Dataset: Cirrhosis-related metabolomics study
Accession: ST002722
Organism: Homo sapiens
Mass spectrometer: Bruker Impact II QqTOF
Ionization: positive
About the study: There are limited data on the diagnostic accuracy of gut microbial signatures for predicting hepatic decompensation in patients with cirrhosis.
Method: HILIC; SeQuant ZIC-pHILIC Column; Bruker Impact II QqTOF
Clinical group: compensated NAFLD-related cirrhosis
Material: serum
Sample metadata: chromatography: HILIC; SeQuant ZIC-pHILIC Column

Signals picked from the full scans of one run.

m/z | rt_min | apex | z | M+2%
116.075 | 15.66 | 5.7e2 | - | -
264.222 | 15.68 | 7.0e2 | - | -
157.022 | 15.69 | 9.4e2 | - | -
125.075 | 15.72 | 5.8e2 | - | -
170.098 | 15.74 | 3.8e2 | - | -
331.155 | 15.76 | 1.2e3 | - | -
119.094 | 15.76 | 3.8e2 | - | -
217.043 | 15.79 | 6.8e2 | - | -
114.071 | 15.83 | 2.5e3 | - | -
264.223 | 15.84 | 5.2e2 | - | -
315.238 | 15.86 | 6.3e2 | - | -
155.980 | 15.88 | 9.4e2 | - | -
132.107 | 15.88 | 4.5e2 | - | -
315.238 | 15.90 | 6.3e2 | - | -
311.205 | 15.91 | 6.2e2 | - | -
111.060 | 15.92 | 5.5e2 | - | -
189.140 | 15.98 | 7.3e2 | - | -
157.086 | 16.02 | 5.8e2 | - | -
161.134 | 16.03 | 6.3e2 | - | -
128.075 | 16.09 | 6.5e2 | - | -
607.408 | 16.13 | 6.7e2 | - | -
461.300 | 16.13 | 5.4e2 | - | -
623.383 | 16.14 | 1.1e3 | - | -
477.276 | 16.14 | 1.1e3 | - | -
212.101 | 16.14 | 7.4e2 | - | -
101.112 | 16.17 | 1.5e3 | - | -
315.206 | 16.17 | 1.5e3 | - | -
645.365 | 16.17 | 1.0e3 | - | -
191.082 | 16.17 | 7.3e2 | - | -
112.080 | 16.17 | 5.6e2 | - | -
499.260 | 16.21 | 4.8e2 | - | -
480.288 | 16.22 | 6.2e2 | - | -
102.095 | 16.24 | 1.3e3 | - | -
119.094 | 16.25 | 7.5e2 | - | -
294.228 | 16.25 | 1.5e3 | - | -
170.101 | 16.27 | 7.7e2 | - | -
477.281 | 16.27 | 9.2e2 | - | -
358.208 | 16.27 | 7.7e2 | - | -
191.083 | 16.34 | 6.9e2 | - | -
119.094 | 16.36 | 5.5e2 | - | -
337.179 | 16.37 | 1.9e3 | - | -
81.035 | 16.43 | 5.3e2 | - | -
279.209 | 16.45 | 2.2e3 | - | -
157.023 | 16.51 | 9.3e2 | - | -
159.001 | 16.51 | 5.0e2 | - | -
173.991 | 16.51 | 4.6e2 | - | -
212.101 | 16.51 | 4.5e2 | - | -
175.032 | 16.54 | 6.6e2 | - | -
266.196 | 16.57 | 8.9e2 | - | -
287.175 | 16.60 | 5.8e2 | - | -
177.066 | 16.65 | 8.4e2 | - | -
435.229 | 16.68 | 5.1e2 | - | -
246.213 | 16.71 | 1.5e3 | - | -
309.166 | 16.71 | 5.2e2 | - | -
173.990 | 16.74 | 5.5e2 | - | -
217.044 | 16.74 | 5.3e2 | - | -
159.002 | 16.79 | 4.7e2 | - | -
83.025 | 16.81 | 1.7e3 | - | -
81.035 | 16.81 | 4.9e2 | - | -
72.084 | 16.90 | 5.4e2 | - | -
697.462 | 16.97 | 6.2e2 | - | -
523.348 | 16.98 | 1.3e3 | - | -
177.129 | 16.98 | 8.5e2 | - | -
545.332 | 17.02 | 2.0e3 | - | -
127.102 | 17.02 | 9.2e2 | - | -
719.446 | 17.02 | 8.3e2 | - | -
157.114 | 17.02 | 5.2e2 | - | -
158.098 | 17.02 | 1.1e3 | - | -
393.203 | 17.07 | 1.7e3 | - | -
415.184 | 17.07 | 1.6e3 | - | -
140.074 | 17.07 | 9.1e2 | - | -
369.081 | 17.12 | 2.0e3 | - | -
404.980 | 17.12 | 1.5e3 | - | -
240.974 | 17.12 | 1.2e3 | - | -
155.084 | 17.12 | 5.7e2 | - | -
732.996 | 17.17 | 2.4e3 | - | -
814.998 | 17.17 | 2.1e3 | - | -
180.079 | 17.17 | 1.5e3 | - | -
699.005 | 17.17 | 1.4e3 | - | -
177.067 | 17.17 | 8.2e2 | - | -
138.058 | 17.17 | 7.5e2 | - | -
747.511 | 17.22 | 1.7e3 | - | -
711.112 | 17.22 | 1.1e3 | - | -
896.999 | 17.22 | 1.1e3 | - | -
811.065 | 17.22 | 9.8e2 | - | -
793.116 | 17.22 | 7.3e2 | - | -
736.069 | 17.27 | 1.2e3 | - | -
729.062 | 17.27 | 1.2e3 | - | -
165.019 | 17.27 | 1.1e3 | - | -
654.065 | 17.27 | 9.3e2 | - | -
647.055 | 17.27 | 8.0e2 | - | -
770.057 | 17.27 | 7.7e2 | - | -
665.509 | 17.27 | 7.6e2 | - | -
613.065 | 17.27 | 5.4e2 | - | -
829.515 | 17.32 | 1.5e3 | - | -
777.066 | 17.32 | 1.0e3 | - | -
818.073 | 17.32 | 8.0e2 | - | -
244.961 | 17.32 | 5.8e2 | - | -
870.518 | 17.36 | 1.6e3 | - | -
911.520 | 17.36 | 1.2e3 | - | -
